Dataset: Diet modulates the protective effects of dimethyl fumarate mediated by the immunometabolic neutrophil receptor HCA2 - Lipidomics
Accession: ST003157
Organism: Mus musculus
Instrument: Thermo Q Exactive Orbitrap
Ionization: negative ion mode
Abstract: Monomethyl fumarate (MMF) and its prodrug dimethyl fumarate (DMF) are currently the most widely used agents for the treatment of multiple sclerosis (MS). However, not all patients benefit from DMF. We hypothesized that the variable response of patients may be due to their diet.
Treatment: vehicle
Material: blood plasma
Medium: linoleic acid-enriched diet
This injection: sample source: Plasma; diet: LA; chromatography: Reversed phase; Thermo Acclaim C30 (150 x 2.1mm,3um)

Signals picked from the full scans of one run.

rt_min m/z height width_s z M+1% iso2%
8.40 1596.112 1.6e5 16 - - -
8.40 766.505 1.5e5 13 - - -
8.45 1632.119 7.8e5 20 1 124 93
8.45 1689.101 7.7e5 17 1 100 67
8.45 1503.110 7.1e5 13 1 80 45
8.45 840.533 6.5e5 17 1 38 -
8.45 867.547 4.8e5 27 - - -
8.45 737.538 4.7e5 18 - - -
8.45 2310.668 3.4e5 14 - - -
8.45 1620.120 3.4e5 13 - - -
8.45 932.565 3.1e5 13 - - -
8.45 2337.679 2.9e5 14 - - -
8.45 2335.681 2.4e5 14 - - -
8.45 1544.097 1.8e5 20 - - -
8.45 2405.677 1.4e5 35 1 89 -
8.45 2499.652 1.2e5 20 - - -
8.51 791.591 9.9e5 14 1 45 -
8.51 1518.121 9.4e5 14 1 94 40
8.51 2384.692 6.2e5 14 1 151 -
8.51 688.494 5.5e5 14 - - -
8.51 2488.684 5.4e5 14 1 100 -
8.51 1530.129 4.6e5 28 - - -
8.51 2363.686 3.7e5 21 1 68 -
8.51 1666.099 3.3e5 14 - - -
8.51 2350.672 2.3e5 14 - - -
8.51 1588.108 2.1e5 14 - - -
8.51 2431.671 2.0e5 14 - - -
8.51 558.461 1.6e5 30 - - -
8.51 893.565 1.3e5 15 - - -
8.57 890.593 7.1e5 18 1 60 -
8.57 745.504 5.9e5 20 - - -
8.57 1750.122 5.4e5 18 1 114 68
8.57 746.502 4.6e5 15 - - -
8.57 1647.131 4.3e5 18 - - -
8.57 920.604 4.2e5 14 - - -
8.57 2453.681 3.6e5 14 1 136 -
8.57 1625.077 3.5e5 27 - - -
8.57 764.549 3.0e5 21 - - -
8.57 1521.077 2.8e5 21 1 105 -
8.57 1819.111 2.6e5 15 - - -
8.57 2456.661 2.0e5 20 - - -
8.57 2379.670 1.6e5 18 - - -
8.63 818.517 6.4e5 14 1 40 -
8.63 1012.551 4.5e5 14 - - -
8.63 1590.201 4.5e5 11 - - -
8.63 2414.674 2.4e5 34 - - -
8.63 2352.654 2.0e5 21 1 94 -
8.69 909.551 9.4e5 14 - - -
8.69 1479.112 8.5e5 14 - - -
8.69 1650.083 4.9e5 21 - - -
8.69 836.581 4.4e5 18 - - -
8.69 1547.103 3.6e5 21 1 87 -
8.69 2313.658 2.7e5 22 - - -
8.75 659.514 9.7e5 11 - - -
8.75 717.474 2.8e5 14 - - -
8.80 2291.652 8.5e5 25 1 71 -
8.80 2289.641 8.3e5 11 - - -
8.80 2407.650 7.9e5 18 1 103 -
8.80 1564.198 7.8e5 11 1 80 -
8.80 902.592 7.4e5 25 - - -
8.80 1532.085 5.5e5 14 1 119 -
8.80 2315.656 5.0e5 29 - - -
8.80 1475.845 3.1e5 14 - - -
8.80 904.600 1.8e5 25 - - -
8.86 2457.655 8.8e5 14 1 199 -
8.86 2192.623 7.2e5 14 - - -
8.86 827.669 5.7e5 14 - - -
8.86 897.555 3.9e5 14 - - -
8.86 1745.099 3.7e5 18 - - -
8.86 2328.636 3.1e5 25 - - -
8.92 2305.664 6.5e5 18 - - -
8.92 843.549 5.9e5 15 - - -
8.92 303.233 3.3e5 18 - - -
8.98 1652.112 9.8e5 25 1 99 -
8.98 896.602 9.4e5 15 1 50 -
8.98 2435.666 5.1e5 25 1 126 -
8.98 2355.681 1.6e5 40 - - -
9.05 849.613 1.0e6 14 - - -
9.05 2410.662 5.2e5 28 - - -
9.05 1537.113 2.8e5 25 - - -
9.11 279.233 6.9e5 14 - - -
9.11 1604.147 6.9e5 18 1 90 -
9.11 2374.643 4.7e5 36 1 164 -
9.11 1551.101 4.3e5 25 1 75 -
9.11 390.283 3.9e5 10 - - -
9.11 1578.114 2.2e5 25 - - -
9.16 689.561 9.5e5 14 - - -
9.16 792.529 8.0e5 14 - - -
9.16 2723.469 6.0e5 14 - - -
9.16 509.457 5.8e5 14 - - -
9.16 557.457 4.7e5 54 - - -
9.16 2331.680 4.2e5 26 1 121 52
9.16 697.483 2.8e5 14 - - -
9.22 1643.113 9.2e5 18 1 78 -
9.22 674.514 8.9e5 11 - - -
9.22 819.550 8.2e5 25 1 64 -
9.22 343.994 8.0e5 18 - - -
9.22 794.532 7.2e5 18 - - -
9.22 559.474 6.8e5 14 - - -
9.22 834.565 6.5e5 15 - - -
